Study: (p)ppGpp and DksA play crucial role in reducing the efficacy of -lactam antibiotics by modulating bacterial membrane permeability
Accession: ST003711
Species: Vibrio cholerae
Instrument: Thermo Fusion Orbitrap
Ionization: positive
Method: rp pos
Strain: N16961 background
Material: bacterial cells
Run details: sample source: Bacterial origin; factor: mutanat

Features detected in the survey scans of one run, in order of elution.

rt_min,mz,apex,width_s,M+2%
8.11,288.2534,2.2e4,12,-
8.11,245.1860,1.8e4,7,-
8.11,866.7206,1.5e4,7,-
8.11,107.0856,1.3e4,43,-
8.11,743.3891,8.6e3,7,-
8.11,129.0547,7.7e3,12,-
8.11,464.1438,6.0e3,62,-
8.11,131.1180,4.2e3,16,-
8.14,167.1043,4.0e4,7,-
8.14,532.9864,8.3e3,16,-
8.14,79.0544,5.5e3,151,-
8.14,251.1254,5.5e3,9,-
8.14,86.0602,5.0e3,50,-
8.14,178.9638,4.6e3,25,-
8.14,207.1591,4.2e3,14,-
8.17,244.2271,1.2e4,25,-
8.17,199.1325,7.8e3,50,-
8.17,443.3230,7.7e3,14,-
8.17,226.1591,6.3e3,18,-
8.17,284.2666,5.6e3,28,-
8.17,93.0700,4.2e3,14,-
8.20,241.2037,3.3e4,7,-
8.20,164.1046,1.3e4,23,-
8.20,158.9631,5.5e3,23,-
8.20,99.0442,4.2e3,16,-
8.20,238.0790,3.8e3,12,-
8.23,251.1853,3.3e4,140,-
8.23,273.1672,2.2e4,14,-
8.23,538.3603,1.8e4,9,-
8.23,624.6807,1.7e4,7,-
8.23,167.1067,1.6e4,41,-
8.23,141.0908,1.4e4,12,-
8.23,183.1016,1.1e4,59,-
8.23,545.3172,8.9e3,7,-
8.23,91.0391,8.3e3,250,-
8.23,149.9974,6.9e3,50,-
8.23,479.1433,6.8e3,231,-
8.23,730.2427,5.6e3,34,-
8.23,212.0530,4.3e3,28,-
8.26,459.2814,4.0e4,7,-
8.26,229.0505,2.1e4,9,-
8.26,247.0853,2.0e4,7,-
8.26,213.1598,1.2e4,7,-
8.26,564.8214,9.8e3,7,-
8.26,621.5991,9.3e3,20,-
8.26,859.4191,8.5e3,7,-
8.26,567.2989,8.1e3,9,-
8.26,207.0685,7.6e3,7,-
8.26,145.1224,4.8e3,18,-
8.26,116.0166,4.7e3,37,-
8.26,253.2527,4.3e3,14,-
8.28,727.4086,1.8e4,7,-
8.28,567.3298,1.0e4,7,-
8.28,586.8343,9.3e3,7,-
8.28,159.9823,9.2e3,96,-
8.28,235.0940,5.5e3,7,-
8.31,125.0962,3.0e4,223,-
8.31,191.1043,3.0e4,11,-
8.31,123.1169,2.8e4,20,-
8.31,151.1118,2.7e4,89,-
8.31,290.2690,2.6e4,14,-
8.31,169.1223,2.3e4,48,-
8.31,589.3117,1.3e4,12,-
8.31,201.1122,8.3e3,12,-
8.31,128.0707,6.4e3,35,-
8.31,282.2792,4.8e3,27,-
8.34,189.1122,2.0e4,7,-
8.34,633.3382,1.4e4,9,-
8.34,171.1016,1.2e4,20,-
8.34,611.3252,1.1e4,9,-
8.34,608.8478,1.0e4,7,-
8.34,130.0864,6.5e3,43,-
8.34,375.1830,5.2e3,25,-
8.34,147.0139,5.1e3,34,-
8.37,171.1492,3.7e4,16,-
8.37,217.1435,2.9e4,7,-
8.37,868.2358,2.1e4,20,-
8.37,868.4364,1.9e4,20,-
8.37,203.1278,1.6e4,14,-
8.37,652.8735,1.5e4,7,-
8.37,681.8361,1.5e4,5,-
8.37,141.0910,1.4e4,12,-
8.37,630.8609,1.3e4,7,-
8.37,633.3692,1.3e4,9,-
8.37,233.0766,1.2e4,11,-
8.37,163.0606,1.1e4,20,-
8.37,181.0711,8.9e3,14,-
8.37,136.9542,5.2e3,32,-
8.37,225.1476,5.1e3,14,-
8.37,111.0442,4.3e3,35,-
8.40,227.1254,3.5e4,11,-
8.40,136.0216,2.0e4,48,-
8.40,570.3269,1.8e4,7,-
8.40,868.8371,1.0e4,21,-
8.40,120.0198,8.4e3,223,-
8.40,171.0628,5.1e3,16,-
8.40,172.1332,5.0e3,12,-
8.40,137.0296,4.6e3,21,-
8.40,153.0055,4.1e3,14,-
8.43,740.3867,3.7e4,5,-
8.43,141.9587,2.6e4,85,-
8.43,195.0992,2.2e4,12,-
8.43,195.0652,2.0e4,5,-
8.43,868.6366,1.5e4,20,-
8.43,148.9758,1.4e4,71,-
8.43,273.2425,1.1e4,411,-
8.43,166.0355,9.6e3,23,-
8.43,191.9720,9.6e3,99,-
8.43,159.9692,9.5e3,67,-
8.43,655.3824,9.3e3,9,-
8.43,155.0703,4.0e3,21,-
8.46,104.9635,2.0e4,87,-
8.46,229.1412,1.4e4,12,-
8.46,103.9782,1.1e4,89,-
8.46,868.0358,1.0e4,18,-
8.46,207.1590,9.0e3,7,-
8.46,175.1329,7.9e3,39,-
8.46,169.0860,7.7e3,89,-
8.46,151.0965,7.3e3,43,-
8.46,100.1122,7.3e3,144,-
8.46,284.2666,6.0e3,59,-
8.46,393.2977,5.7e3,18,-
8.46,299.1263,5.2e3,16,-
8.46,169.0472,5.1e3,12,-
8.46,79.0544,4.7e3,12,-
8.46,143.9969,4.4e3,23,-
8.49,136.9896,2.3e4,83,-
8.49,88.9911,8.1e3,145,-
8.49,501.6136,8.0e3,7,-
8.49,455.1313,7.1e3,9,-
8.49,288.2251,6.9e3,225,-
8.49,174.1278,6.7e3,216,-
8.49,318.1444,5.6e3,35,-
8.49,221.1156,5.6e3,59,-
8.49,88.9686,5.0e3,28,-
8.52,101.0962,3.6e4,48,-
8.52,180.0512,3.0e4,32,-
8.52,467.5938,2.3e4,9,-
8.52,129.0303,2.0e4,138,-
8.52,130.9630,1.7e4,83,-
8.52,202.0331,1.6e4,25,-
8.52,74.0602,1.2e4,191,-
8.52,154.9557,1.2e4,87,-
8.52,116.0529,6.7e3,35,-
8.52,199.1328,6.7e3,30,-
8.52,235.1313,6.5e3,20,-
8.52,307.1146,5.6e3,19,-
8.52,128.1071,5.5e3,14,-
8.52,177.0892,5.1e3,14,-
8.52,150.0155,5.0e3,12,-
8.52,376.2595,3.9e3,14,-
8.55,997.5031,4.0e4,5,-
8.55,405.2460,2.1e4,9,-
8.55,239.1278,1.1e4,11,-
8.55,383.2640,8.3e3,11,-
8.55,469.0990,6.1e3,37,-
8.55,133.9589,5.9e3,66,-
8.55,192.0085,5.8e3,27,-
8.55,84.0445,5.3e3,32,-
8.58,471.1264,2.0e4,9,-
8.58,141.0909,1.1e4,12,-
8.58,257.0785,9.3e3,12,-
8.58,173.1173,9.3e3,80,-
8.58,185.0808,7.4e3,35,-
8.58,104.0788,5.8e3,39,-
8.58,393.0832,5.4e3,18,-
8.58,355.2820,5.2e3,27,-
8.61,317.1411,3.9e4,85,-
8.61,162.9914,3.1e4,75,-
8.61,175.0754,1.5e4,5,-
8.61,251.1252,1.5e4,53,-
8.61,235.0962,8.5e3,23,-
8.61,143.9591,7.6e3,23,-
8.61,237.1825,6.9e3,156,-
8.61,225.2213,6.5e3,39,-
8.61,161.9696,5.6e3,35,-
8.61,225.1483,5.4e3,12,-
8.61,421.3221,4.3e3,11,-
8.61,463.1306,4.2e3,16,-
8.64,303.1204,2.4e4,9,-
8.64,294.2906,1.5e4,11,-
8.64,173.9849,9.6e3,85,-
8.64,275.0890,8.5e3,16,-
8.64,302.1721,7.6e3,241,-
8.64,177.9807,4.7e3,16,-
8.67,139.0754,3.1e4,64,-
8.67,195.1379,2.1e4,11,-
8.67,217.1199,1.9e4,9,-
8.67,277.1048,7.0e3,27,-
8.67,171.1016,6.9e3,35,-
8.67,149.9974,6.5e3,41,-
8.67,178.9460,4.5e3,16,-
8.70,259.1027,3.5e4,5,-
8.70,145.1224,2.4e4,9,-
8.70,219.0474,1.8e4,7,-
8.70,241.0294,1.6e4,7,-
8.70,94.0653,1.0e4,184,-
8.70,247.0941,7.8e3,11,-
8.70,172.9787,7.3e3,108,-
8.70,127.9794,6.2e3,55,-
8.70,259.2268,6.1e3,46,-
8.70,154.9647,5.9e3,34,-
8.70,195.1016,4.4e3,23,-
8.73,759.1834,3.4e4,14,-
8.73,331.2092,1.8e4,9,-
8.73,309.2272,1.5e4,9,-
8.73,100.0758,6.2e3,28,-
8.76,266.1388,3.2e4,5,-
8.76,203.1067,2.7e4,9,-
8.76,203.1278,8.3e3,27,-
8.76,221.1173,6.7e3,39,-
8.76,203.1795,6.6e3,12,-
8.79,175.9853,9.5e3,71,-
8.79,197.1148,9.5e3,71,-
8.79,217.1435,8.2e3,32,-
8.79,423.1417,7.4e3,7,-
8.79,359.2106,6.9e3,158,-
8.79,70.9806,6.4e3,165,-
8.79,327.2508,5.2e3,14,-
8.82,261.1097,3.2e4,11,-
8.82,235.1541,2.8e4,7,-
8.82,252.1806,1.9e4,7,-
8.82,931.2173,1.8e4,12,-
8.82,151.0754,1.1e4,14,-
8.82,285.2901,6.4e3,9,-
8.82,136.1050,6.2e3,344,-
8.82,134.0380,5.7e3,21,-
8.82,181.9873,5.6e3,20,-
8.82,299.2469,4.8e3,12,-
8.85,931.4678,3.4e4,12,-
8.85,179.1067,2.7e4,7,-
8.85,923.2108,2.1e4,14,-
8.85,231.0992,1.9e4,7,-
8.85,282.2217,1.4e4,299,-
8.85,291.1203,1.2e4,14,-
8.85,205.1201,1.1e4,14,-
8.85,209.1173,1.1e4,14,-
8.85,118.0945,9.4e3,27,-
8.85,394.3470,6.4e3,161,-
8.85,158.0125,5.4e3,9,-
8.88,215.1279,4.1e4,5,-
8.88,219.0992,3.0e4,7,-
8.88,183.0992,2.9e4,7,-
8.88,197.1173,2.4e4,7,-
8.88,924.2131,2.2e4,14,-
8.88,214.0897,2.0e4,9,-
8.88,294.1701,1.4e4,9,-
8.88,181.1223,1.1e4,44,-
8.88,209.1535,8.6e3,18,-
8.88,263.1254,7.4e3,37,-
8.88,207.1017,3.9e3,16,-
8.91,211.1693,3.9e4,12,-
8.91,155.1067,2.4e4,57,-
8.91,177.0893,1.9e4,12,-
8.91,228.2322,1.4e4,62,-
8.91,319.1415,5.6e3,46,-
8.91,269.2083,5.0e3,16,-
8.93,773.1738,3.3e4,5,-
8.93,137.0962,9.7e3,64,-
8.93,225.1474,7.7e3,30,-
8.93,426.2617,7.3e3,7,-
8.93,229.1434,7.0e3,32,-
8.93,144.9482,5.5e3,32,-
8.93,355.2821,5.3e3,16,-
8.93,287.1254,5.2e3,7,-
8.96,401.1596,3.6e4,7,-
8.96,207.0992,3.2e4,7,-
8.96,214.1802,3.2e4,7,-
8.96,183.1369,2.5e4,16,-
8.96,455.1313,2.2e4,7,-
8.96,87.0442,2.0e4,9,-
8.96,144.1383,1.4e4,66,-
8.96,277.2651,1.1e4,112,-
8.96,185.1172,8.9e3,48,-
8.96,253.2163,5.5e3,23,-
8.99,283.1178,1.7e4,7,-
8.99,285.1912,1.3e4,121,-
8.99,187.1329,1.3e4,25,-
8.99,142.9494,9.2e3,98,-
8.99,253.1434,9.2e3,18,-
8.99,306.3004,8.2e3,62,-
8.99,177.0071,7.6e3,165,-
8.99,181.0838,4.2e3,20,-
9.02,301.1687,3.8e4,246,-
9.02,203.1067,2.6e4,12,-
9.02,186.2216,2.0e4,14,-
9.02,80.9480,1.9e4,73,-
9.02,205.9877,1.8e4,136,-
9.02,113.1074,1.5e4,62,-
9.02,189.0887,1.1e4,12,-
9.02,131.9614,9.6e3,108,-
9.02,275.1253,9.4e3,18,-
9.02,249.1480,8.9e3,16,-
9.02,216.1288,7.9e3,80,-
9.02,225.0886,7.4e3,11,-
9.02,81.0172,6.9e3,99,-
9.02,212.0530,6.5e3,27,-
9.02,225.2213,5.6e3,21,-
9.02,100.0758,5.5e3,11,-
9.05,301.1410,3.8e4,105,-
9.05,167.1067,3.2e4,18,-
9.05,107.9669,3.1e4,191,-
9.05,335.2541,2.7e4,12,-
9.05,212.2009,2.1e4,7,-
9.05,125.9863,1.6e4,110,-
9.05,140.0319,1.2e4,37,-
9.05,140.9525,1.1e4,129,-
9.05,105.0398,9.2e3,94,-
9.05,117.9894,8.5e3,170,-
9.05,307.1153,8.4e3,14,-
9.05,243.0992,8.0e3,27,-
9.05,449.1141,7.6e3,27,-
9.05,82.9450,6.5e3,105,-
9.05,218.0280,6.4e3,23,-
9.05,207.0628,6.4e3,30,-
9.05,143.9591,5.4e3,18,-
9.05,138.0551,4.7e3,20,-
9.08,157.0836,3.2e4,117,-
9.08,229.1199,2.9e4,5,-
9.08,140.1152,2.9e4,585,-
9.08,291.2280,7.1e3,11,-
9.08,144.9809,6.8e3,133,-
9.08,117.1023,4.7e3,20,-
9.11,441.2977,3.2e4,140,-
9.11,367.2693,1.9e4,7,-
9.11,179.1043,1.9e4,7,-
9.11,389.2512,1.7e4,7,-
9.11,163.1118,1.6e4,9,-
9.11,181.1224,1.0e4,20,-
9.11,303.1204,7.2e3,14,-
9.11,199.2057,5.6e3,14,-
9.11,282.2793,5.5e3,20,-
9.11,142.0350,4.8e3,12,-
9.14,163.0390,3.2e4,9,-
9.14,315.3007,1.7e4,9,-
9.14,225.1962,6.0e3,32,-
9.14,72.0445,5.5e3,12,-
9.14,279.2725,4.5e3,11,-
9.17,563.1616,2.0e4,41,-
9.17,292.2847,1.9e4,425,-
9.17,115.1119,1.8e4,12,-
9.17,279.1202,1.8e4,27,-
9.17,215.1642,1.2e4,230,-
9.17,121.0165,9.8e3,137,-
9.17,265.1412,9.3e3,30,-
9.17,162.9737,8.7e3,76,-
9.17,109.0761,8.0e3,145,-
9.17,237.1487,7.0e3,11,-
9.17,173.0788,5.9e3,87,-
9.17,163.9876,5.4e3,48,-
9.20,441.1522,4.2e4,14,-
9.20,184.0581,3.3e4,67,-
9.20,191.1642,2.9e4,5,-
9.20,401.1597,2.9e4,11,-
9.20,419.1701,2.1e4,21,-
9.20,193.1223,2.0e4,21,-
9.20,293.1359,1.9e4,16,-
9.20,206.1023,1.5e4,37,-
9.20,251.1283,1.5e4,9,-
9.20,205.1222,9.5e3,23,-
9.20,365.1055,7.1e3,53,-
9.20,288.1807,7.0e3,9,-
9.20,185.0809,6.8e3,11,-
9.20,189.1274,5.1e3,12,-
9.23,213.0887,3.5e4,11,-
9.23,209.1148,3.3e4,9,-
9.23,195.1014,3.0e4,7,-
9.23,452.2773,2.0e4,14,-
9.23,235.1332,9.0e3,20,-
9.23,229.1799,5.6e3,28,-
9.26,425.1572,3.7e4,11,-
9.26,219.1355,3.6e4,9,-
9.26,197.1536,3.2e4,18,-
9.26,243.1955,2.7e4,5,-
9.26,305.1359,1.4e4,11,-
9.26,185.0961,1.0e4,9,-
9.26,457.3502,1.0e4,16,-
9.26,413.2664,7.5e3,21,-
9.26,479.1435,5.5e3,34,-
9.29,241.1410,3.3e4,7,-
9.29,253.0835,3.1e4,7,-
9.29,261.1461,2.5e4,12,-
9.29,393.2976,2.5e4,20,-
9.29,121.1013,1.5e4,11,-
9.29,243.1355,1.2e4,30,-
9.29,183.1380,1.1e4,53,-
9.32,135.0805,3.8e4,7,-
9.32,223.1330,3.5e4,9,-
9.32,245.1148,2.8e4,7,-
9.32,217.1199,2.8e4,5,-
9.32,247.2268,9.3e3,90,-
9.32,207.1376,8.9e3,50,-
9.32,147.1200,8.4e3,53,-
9.32,723.5074,8.4e3,9,-
9.32,217.1071,7.9e3,35,-
9.32,255.1956,7.2e3,19,-
9.32,233.0769,6.6e3,34,-
9.35,504.3062,2.2e4,19,-
9.35,223.1692,1.8e4,11,-
9.35,205.1222,1.3e4,23,-
